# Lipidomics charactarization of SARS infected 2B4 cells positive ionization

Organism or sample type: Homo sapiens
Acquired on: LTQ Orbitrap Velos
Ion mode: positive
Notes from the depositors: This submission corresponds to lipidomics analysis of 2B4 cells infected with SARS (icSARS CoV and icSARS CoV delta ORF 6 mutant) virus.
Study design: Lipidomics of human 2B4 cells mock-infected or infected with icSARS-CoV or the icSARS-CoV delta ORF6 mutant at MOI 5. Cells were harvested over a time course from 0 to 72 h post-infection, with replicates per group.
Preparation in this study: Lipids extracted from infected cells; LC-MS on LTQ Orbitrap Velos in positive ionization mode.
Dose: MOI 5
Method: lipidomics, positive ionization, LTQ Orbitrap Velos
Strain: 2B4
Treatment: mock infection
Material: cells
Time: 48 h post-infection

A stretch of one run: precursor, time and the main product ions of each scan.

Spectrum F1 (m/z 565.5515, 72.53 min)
557.0067   4
548.5041   6
547.5807   13
521.6411   3
504.8692   2
353.3979   3
341.3657   6
337.2988   2
309.2717   100
299.3081   4
298.2675   5
297.3442   48
291.3517   36
282.2732   5
281.2217   31
263.2946   3
257.2318   8
253.2876   58
249.2000   2
240.1848   2
239.2723   25
225.2615   11
198.0462   2
197.2021   28
193.2191   5
183.2362   29
169.1514   41
165.1253   3
163.1832   2
155.1402   20
151.1728   4
141.0928   17
127.1443   17
125.1359   3
123.1304   12
113.1193   13

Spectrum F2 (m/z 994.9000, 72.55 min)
977.9426   100
976.8915   21
960.0842   4
942.7279   3
909.9050   7
909.2325   5
878.8069   3
841.8181   3
738.8631   6
737.8372   7
736.6947   4
721.7509   13
713.7964   3
712.6882   8
711.7451   5
710.7828   8
709.7003   6
697.6766   3
695.8959   4
692.6292   5
691.6095   6
664.7083   3
663.7178   5
653.6714   7
649.6750   40
648.7274   39
647.6903   5
645.7329   16
638.7656   5
628.6440   4
626.5517   9
625.6274   12
619.6964   4
313.2107   8
311.2870   4
309.3766   3

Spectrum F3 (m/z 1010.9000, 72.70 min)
993.9566   100
976.0129   4
737.7067   26
711.7540   4
709.6781   15
689.7017   22
663.6709   46
653.6844   10
625.5650   23
313.2311   5

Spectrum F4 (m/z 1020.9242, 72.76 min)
1003.9929   100
935.8724   3
721.7208   19
716.1363   2
675.8157   3
673.7479   38
671.9249   2
663.8179   5
651.6853   5
636.7070   2

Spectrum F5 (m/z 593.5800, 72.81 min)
585.5267   88
584.8976   100
576.5406   27
575.5532   53
557.8149   6
541.5164   7
531.4209   7
519.6221   8
467.2703   8
458.9990   17
425.3321   5
353.3590   7
341.2801   9
337.3134   29
327.3687   13
325.3733   19
319.3165   15
311.3188   9
310.3650   14
309.3429   68
297.2878   6
285.3583   7
281.3371   20
265.2936   9
253.2280   31
239.2959   17
235.1890   7
211.1773   19
197.2006   17
183.1526   26
169.1817   18
165.1329   8
155.1688   17
141.1306   18
127.1611   11
113.1247   7

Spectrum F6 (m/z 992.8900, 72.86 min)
976.9487   3
976.0252   57
975.0684   5
958.3372   4
957.0344   3
932.7077   4
907.5522   6
736.7972   5
735.9813   7
721.8519   5
719.7805   4
713.8798   3
712.7107   9
711.7538   7
710.6920   27
709.6705   11
708.6559   6
707.6706   4
693.7493   19
691.8511   4
690.8745   8
689.8209   3
688.7464   4
684.7560   3
663.7782   11
660.8463   4
652.5213   4
649.6492   3
647.7574   100
635.7137   10
627.6320   3
625.6846   6
624.6887   15
623.5936   7
601.0139   2
293.3406   3

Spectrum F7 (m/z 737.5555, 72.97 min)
728.5385   7
720.7277   28
719.7614   76
679.6203   14
663.5889   88
639.7251   12
625.6113   12
622.5049   7
621.5366   12
613.7020   17
601.5952   28
583.6692   8
567.7774   7
558.9851   8
529.4136   12
519.0309   7
491.4409   8
475.3395   38
473.3506   10
457.3465   12
440.4026   7
425.2344   13
423.5024   8
376.2663   15
369.3446   13
322.3415   7
303.3423   10
295.3363   11
265.3211   10
263.2980   100
256.9028   8
211.1684   9
199.1910   8
186.1437   17
185.0186   10
184.1023   43

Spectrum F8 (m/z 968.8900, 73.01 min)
951.9166   100
951.2558   16
933.7062   4
891.6566   4
886.7087   5
883.3672   9
872.5574   6
832.6964   9
739.5150   6
717.0001   4
713.6582   5
712.2567   10
710.6688   8
697.8900   6
695.8101   20
686.7087   9
685.6497   8
674.5151   7
667.6229   5
655.6649   5
654.6775   6
651.7161   5
647.7393   12
640.3581   7
639.2169   12
635.7303   5
628.6041   9
627.4579   4
624.7341   8
623.7339   22
622.8271   25
601.6736   9
598.8783   4
597.4531   4
579.4295   5
551.6740   4

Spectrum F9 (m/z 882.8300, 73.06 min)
609.6385   42
608.6470   33
607.6136   8
582.2261   3
581.5807   100
580.6088   95
579.6039   28
553.5596   9
552.5620   9
551.5923   2

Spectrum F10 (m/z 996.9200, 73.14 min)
980.0545   100
979.0553   27
966.4075   4
960.6908   4
951.1630   4
941.0648   3
911.9391   7
909.9486   4
907.3809   4
872.5118   6
745.6359   4
740.8591   5
723.8735   4
714.7269   6
713.0052   6
697.8256   8
696.6964   4
693.5544   3
675.7510   5
669.6735   13
667.9688   7
652.1334   4
649.7755   17
648.7559   18
647.7626   4
644.6649   4
630.6750   3
628.5537   7
626.7050   3
614.8646   4
602.5136   6
600.5615   5
554.4349   5
457.7979   5
415.1797   6
228.2226   4

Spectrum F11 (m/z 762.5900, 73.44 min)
744.1064   2
719.5991   3
621.7057   2
577.6166   11
378.2958   2
186.1072   7
185.0481   20
184.0371   100

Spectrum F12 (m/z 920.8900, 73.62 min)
903.9445   100
902.8900   60
884.8535   11
861.7072   12
835.7635   12
784.5574   42
737.6743   12
699.5155   16
664.7356   17
664.1277   18
661.5752   18
650.6971   15
649.8011   69
647.7520   41
647.0541   18
639.7115   22
635.7472   27
633.8060   57
621.7331   39
619.8127   35
607.7103   40
606.7559   13
605.7103   50
604.5774   14
601.6320   12
592.8957   18
591.7304   12
590.7656   12
579.7449   11
575.5255   20
563.6218   19
501.8732   13
460.5060   16
320.2584   13
309.3633   11
299.0508   12

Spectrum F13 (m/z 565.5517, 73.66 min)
557.1752   4
548.4568   13
547.4621   19
341.3745   5
327.3958   3
325.2841   21
313.2718   4
309.2606   100
297.2434   38
291.2698   28
282.2825   4
281.2384   63
267.2346   9
263.3255   10
253.2220   49
239.1815   20
235.2563   4
225.1860   26
221.2599   4
211.2206   11
207.2459   2
197.2000   19
193.2333   5
183.1821   30
169.1063   41
165.2161   6
155.1090   29
151.1219   7
141.1079   22
127.1462   24
123.0757   7

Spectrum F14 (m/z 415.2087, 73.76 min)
397.2414   5
295.0833   30
279.1309   3
277.0939   10
259.0737   2
247.0916   3
151.0464   2
126.9747   6
119.0268   100
91.1078   4

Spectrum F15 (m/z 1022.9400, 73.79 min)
1006.0094   100
1004.7584   7
991.0695   2
987.9338   3
937.8043   4
790.7116   3
777.5172   2
765.5763   2
757.9168   3
749.7311   6
738.8265   3
735.7560   3
723.7145   3
721.6664   2
720.7172   4
693.7779   3
692.8822   9
691.7522   13
687.7607   2
677.8223   21
676.9216   5
675.6966   20
673.7300   3
670.7922   2
665.7904   5
654.5992   11
653.7766   3
647.7839   4
639.7181   4
637.6711   2
627.7487   2
369.2696   5

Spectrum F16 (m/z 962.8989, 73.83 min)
945.9443   15
717.7267   11
691.6450   3
689.7171   100
663.6998   66
661.6641   24
635.6501   4
605.6362   6
579.5717   17
578.2526   3
577.5528   74
551.5363   18
549.5591   11

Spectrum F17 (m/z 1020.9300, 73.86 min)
1020.9349   100
1004.0244   48
1003.1051   13
935.6678   5
902.8175   2
832.8422   3
740.7870   9
739.9310   10
738.7690   11
737.7328   9
736.8053   11
735.9301   2
735.2932   2
721.8356   3
719.8664   6
716.9314   3
715.8122   2
712.7925   4
710.8065   4
709.7568   3
691.7872   2
675.7543   70
673.9274   2
663.7451   12
654.6130   6
653.7271   4
652.6960   5
651.5654   4
649.6782   6
632.7662   2
626.7496   3
624.4662   4
623.6022   6
606.7497   3
602.4242   3
594.3871   2

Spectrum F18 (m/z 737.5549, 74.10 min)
728.7469   13
720.5961   18
719.6925   45
696.6025   14
694.6973   8
677.6680   14
664.6691   9
663.5730   42
650.3935   15
622.5100   8
616.2786   8
613.5942   8
607.4125   7
601.6791   18
597.8164   11
591.7761   7
527.8737   12
513.4091   17
475.4330   23
451.5012   9
399.3932   9
389.3513   10
385.4282   8
377.4332   9
371.3571   7
369.3625   15
333.3502   9
323.3650   10
313.2493   11
302.3555   10
296.1733   9
263.2169   100
227.1920   13
199.1108   15
185.0802   7
184.0407   13

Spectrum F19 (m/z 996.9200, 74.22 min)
996.9185   86
980.5214   5
979.9141   100
978.6119   12
962.0234   5
961.0920   6
958.8083   6
954.5214   4
923.8055   4
912.6615   4
911.8576   15
867.5747   6
826.4130   6
740.7649   6
723.8436   12
716.7157   6
714.6639   8
712.7707   5
695.9006   8
687.5302   4
685.9756   5
675.8201   4
670.0507   4
669.0386   4
667.9299   5
657.2744   4
651.7838   15
650.8693   16
649.8093   22
625.5945   4
610.6490   5
600.8020   3
599.7119   7
583.3344   4
391.3222   6
332.1262   4

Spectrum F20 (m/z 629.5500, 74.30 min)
611.6954   4
573.5952   2
555.5983   6
346.4068   5
345.3520   22
343.3058   29
342.3148   35
341.3054   100
327.2548   3
299.2641   3
289.2409   6
275.1729   2
271.1918   10
270.2701   3
267.2913   3
264.2377   3
215.1855   3
203.2025   3
189.1914   3
175.1830   5
173.2161   4
145.0966   3

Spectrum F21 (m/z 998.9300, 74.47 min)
990.7081   5
981.9780   100
980.8419   24
963.8160   9
940.9593   5
939.6741   4
914.3131   5
913.7089   10
911.5616   3
906.5463   3
839.5901   3
755.8917   4
743.7810   8
739.9671   4
699.8129   8
697.6140   2
677.7671   5
671.1026   3
670.1255   4
663.9516   4
658.8972   4
653.6141   3
651.8730   14
650.8177   15
649.7696   12
631.7125   9
628.9417   3
615.6667   5
611.7296   5
601.6376   4
591.0544   10
435.6778   3
393.3381   5
351.1942   3
310.3385   2
296.2312   2

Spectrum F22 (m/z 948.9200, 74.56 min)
932.7504   14
931.9190   79
931.0892   64
921.4415   9
913.0013   18
864.2329   10
829.6602   13
812.7732   9
781.5064   10
692.7673   12
689.8286   14
677.8137   33
675.8534   52
674.7347   8
664.7145   76
663.8513   31
661.8157   34
649.6176   53
647.6404   31
643.5623   8
639.0071   8
635.7099   11
629.5787   60
625.6498   16
620.6902   15
619.6717   12
603.6812   100
593.6800   30
591.7575   10
577.8510   11
563.6487   17
551.5979   28
339.2143   14
311.3226   62
303.1356   14
287.1896   10

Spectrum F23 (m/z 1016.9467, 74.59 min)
1000.0095   30
743.7578   9
718.4777   4
717.7341   100
715.7208   60
689.7141   34
687.6922   11
661.6757   7
659.7026   3
633.6410   15
631.6113   22
606.2149   2
605.5958   65
603.5957   29
577.6205   5

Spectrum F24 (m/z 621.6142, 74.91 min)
604.6285   34
603.5103   31
594.5659   14
591.8036   6
577.6277   18
566.3923   7
565.4136   12
559.7802   7
537.7991   6
529.6042   10
491.2357   6
391.0293   17
369.3181   8
366.3474   13
365.4028   82
364.6854   10
347.3481   77
337.4180   24
309.3297   100
297.3594   51
293.3534   6
283.3066   8
281.3154   35
269.2836   11
267.3159   14
253.2670   29
239.2723   68
225.2510   47
211.1563   45
197.2407   31
193.2391   7
165.1844   8
155.1366   22
141.0589   24
127.1632   23
113.0414   9

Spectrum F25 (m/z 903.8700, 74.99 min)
903.8660   12
886.9721   10
648.3015   4
647.6783   100
630.6376   2
621.7372   6
619.7450   16
605.7176   2
604.5969   33
603.6220   12
602.6024   4
591.7007   2
579.4316   3
577.6252   2
551.6003   13
299.0452   3
287.0490   3
257.2980   3

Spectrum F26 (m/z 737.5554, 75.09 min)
724.4142   5
720.7316   11
719.6502   31
663.5557   56
637.5085   11
625.5772   7
622.5126   7
613.5827   15
608.4908   18
601.6425   11
597.5548   6
596.6555   9
591.6096   8
556.6727   6
519.4731   13
505.7566   5
475.2240   8
455.5141   13
453.4849   5
451.4012   11
438.5137   5
426.2681   6
425.3738   19
395.2703   6
379.2579   8
377.2764   5
369.2411   11
360.3277   7
322.3682   5
313.3604   11
301.2859   6
283.2224   10
263.2125   100
185.1039   9
184.1132   27
154.9080   7

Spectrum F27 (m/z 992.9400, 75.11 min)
992.9454   5
976.0140   21
720.6914   3
719.7225   58
718.7294   33
717.7180   9
693.7092   85
692.7048   68
691.6960   100
690.6953   61
689.7765   17
665.7888   10
664.6778   9
663.7013   6
635.6536   3
634.7114   3
608.6856   3
607.5959   59
606.5936   77
605.6144   24
581.5430   7
580.6143   8
579.5670   39
578.5690   47
577.6089   19

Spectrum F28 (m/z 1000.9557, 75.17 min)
984.8557   14
983.9890   100
982.8475   95
974.0441   11
954.8924   15
942.9125   9
942.1047   14
940.9677   9
915.5284   11
908.4766   10
856.5516   8
820.5699   12
746.7736   14
743.6997   19
728.0081   8
720.9158   14
718.6318   8
701.8030   43
676.4396   7
671.7366   9
661.6962   9
651.8989   9
650.8155   12
649.6036   9
648.8425   6
648.0017   22
633.6577   47
625.9653   7
615.7676   8
604.6784   9
603.6819   12
596.2698   7
579.1960   10
573.5285   11
450.7541   6
442.4479   7

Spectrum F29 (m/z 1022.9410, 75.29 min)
1006.0893   44
1005.1905   5
996.7676   6
995.8101   4
979.1167   9
964.8661   5
932.0824   4
777.8438   5
766.6439   6
765.9740   7
742.8141   11
741.7188   13
740.8427   25
739.7488   15
738.7643   21
737.7712   20
735.6755   7
721.8316   10
719.7851   6
714.6761   7
692.8105   4
690.8285   4
677.7551   100
673.9687   4
668.4311   4
665.9111   5
654.6754   7
653.6320   8
639.9090   4
626.6408   22
625.5903   8
617.4150   6
591.6318   9
419.3656   5
283.3125   4
268.2590   5

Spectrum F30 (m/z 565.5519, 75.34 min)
557.4700   9
556.6266   6
548.5317   22
547.5062   17
529.4867   4
509.4512   7
504.5144   5
496.0193   6
437.7744   6
421.3393   4
341.2310   15
340.3387   4
337.2810   6
329.9832   5
329.1099   6
327.3871   9
311.2914   4
310.3868   5
309.2544   100
299.1669   4
297.3275   22
291.3474   33
282.2944   5
281.2401   32
257.2858   15
253.2966   37
235.1750   4
221.2110   13
211.2535   10
193.1743   5
183.2114   36
169.1951   5
151.0889   5
141.1435   14
137.1042   5
127.0958   10

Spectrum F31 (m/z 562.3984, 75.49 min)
545.3197   57
544.5971   100
535.2915   11
533.3535   14
527.4984   9
526.5336   12
520.2157   4
507.1741   5
503.2701   4
502.5754   8
498.9089   5
488.5313   5
477.3258   19
475.4339   22
468.3985   9
456.3642   5
450.3958   8
443.4630   9
427.1503   9
413.3814   10
376.4058   7
358.3878   8
344.2838   10
333.3152   9
326.3893   6
306.2964   8
303.1442   5
280.2791   18
266.2243   6
262.2339   13
227.2691   5
219.2188   8
214.1158   13
206.2073   5
177.1983   5
132.1187   7

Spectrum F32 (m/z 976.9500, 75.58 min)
960.0226   100
959.0855   50
942.0991   30
935.1007   24
930.8202   33
915.6196   13
876.0010   21
859.6715   15
778.6066   12
757.4301   14
748.6122   14
717.8093   32
705.9597   13
703.7178   57
691.7057   14
689.7520   36
677.7225   83
676.6578   17
675.6603   49
672.6041   18
663.6756   11
657.5695   13
649.5217   18
636.5446   20
631.4745   14
629.6986   11
619.7256   23
593.4104   10
591.6192   37
579.6042   18
577.6378   36
575.5591   15
551.8555   12
443.4036   24
381.4709   15
368.3134   16

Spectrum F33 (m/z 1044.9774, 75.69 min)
1028.0128   35
773.8109   3
771.8290   7
745.7629   100
743.8622   17
717.7206   65
715.6948   21
689.7250   45
687.6976   22
661.6902   39
659.6617   42
633.6252   29
631.6173   51
605.6589   11
603.6541   10

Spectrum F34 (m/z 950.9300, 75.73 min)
933.9590   10
932.5887   2
865.6405   5
705.7310   5
691.7722   10
677.7902   100
669.7233   5
665.4992   3
663.7062   20
663.0304   3
651.7229   4
650.9819   5
649.6974   13
639.6523   3
635.6453   3
605.6300   13
603.6717   9
593.6770   4
580.5162   3
579.7376   2
565.6181   25
551.5696   44
537.5378   6
307.1265   2

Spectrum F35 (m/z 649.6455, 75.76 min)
636.4664   7
632.5470   41
631.5848   80
619.7325   11
593.4577   21
589.4552   15
475.4259   6
393.4846   100
392.4793   21
391.2277   8
376.4005   14
375.4034   78
374.4471   13
365.3823   15
339.3307   8
309.3572   5
305.3604   6
297.2719   54
295.3529   11
281.2255   17
268.3295   6
267.3359   36
265.2442   7
257.2407   10
253.2524   31
249.2014   8
239.2657   66
225.2502   42
221.2829   7
197.1599   41
183.2197   30
169.1693   24
167.1451   6
155.1378   42
141.1372   19
127.1652   7

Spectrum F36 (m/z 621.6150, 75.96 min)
604.6178   15
603.7184   28
594.5536   5
585.4753   4
565.4180   9
547.5510   10
545.4344   6
527.4464   5
495.3521   4
451.5214   4
383.3546   4
375.4071   5
365.3443   100
356.3765   12
347.3830   70
309.3660   72
297.2592   50
295.3593   5
291.3093   8
277.3373   5
269.0898   5
267.2996   18
257.2861   17
253.2834   22
239.2716   58
225.1864   57
211.2101   43
197.2351   34
183.2275   44
169.1811   45
155.1311   37
153.1589   6
141.0236   44
139.0612   6
127.1528   20
113.1339   10

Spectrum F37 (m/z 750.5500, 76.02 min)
732.6096   35
707.6078   8
705.5737   2
626.6463   5
609.6243   16
392.2885   42
390.2907   73
387.2751   41
386.3755   3
366.3078   6
365.2835   7
364.2534   100
361.3398   15
359.3444   11
266.2787   3

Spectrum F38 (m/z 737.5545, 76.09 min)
720.5432   14
719.6459   37
718.8681   9
702.6478   10
679.4969   5
677.4564   14
664.5731   7
663.4855   100
621.6896   6
613.5941   28
611.4866   8
602.6254   6
601.7452   25
583.6473   17
552.5106   6
519.3961   12
503.7050   6
493.5363   6
475.4388   24
473.1361   5
455.3658   10
438.4233   8
429.4103   8
421.4254   7
378.4514   10
359.3239   7
339.3557   9
327.3423   8
301.3356   9
235.1512   8
227.1844   8
211.1582   9
186.1214   6
185.0891   16
184.1954   10
175.1157   5

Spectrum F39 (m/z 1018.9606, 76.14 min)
1002.0266   9
745.8191   12
719.7238   65
717.7307   98
691.6870   14
689.6958   16
663.7656   6
661.7418   4
635.6691   3
633.6440   22
605.5964   100
577.6176   5

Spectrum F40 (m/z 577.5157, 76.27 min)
577.5115   100
569.0479   7
560.5554   2
559.5528   3
521.5695   3
504.5764   2
503.5890   11
476.3906   1
341.4015   3
323.3078   1
321.2798   17
313.3031   4
303.2740   2
297.3297   2
267.2901   2
265.2304   54
247.9916   2
247.2260   12
239.2133   29
237.2609   4
223.2095   1
221.2235   3
219.2421   1
205.2408   2
191.2229   1
187.2402   1
167.1923   2
163.0505   4
151.0511   3
149.0870   6
137.0889   5
135.1669   5
125.0948   1
123.0786   3
121.1228   2
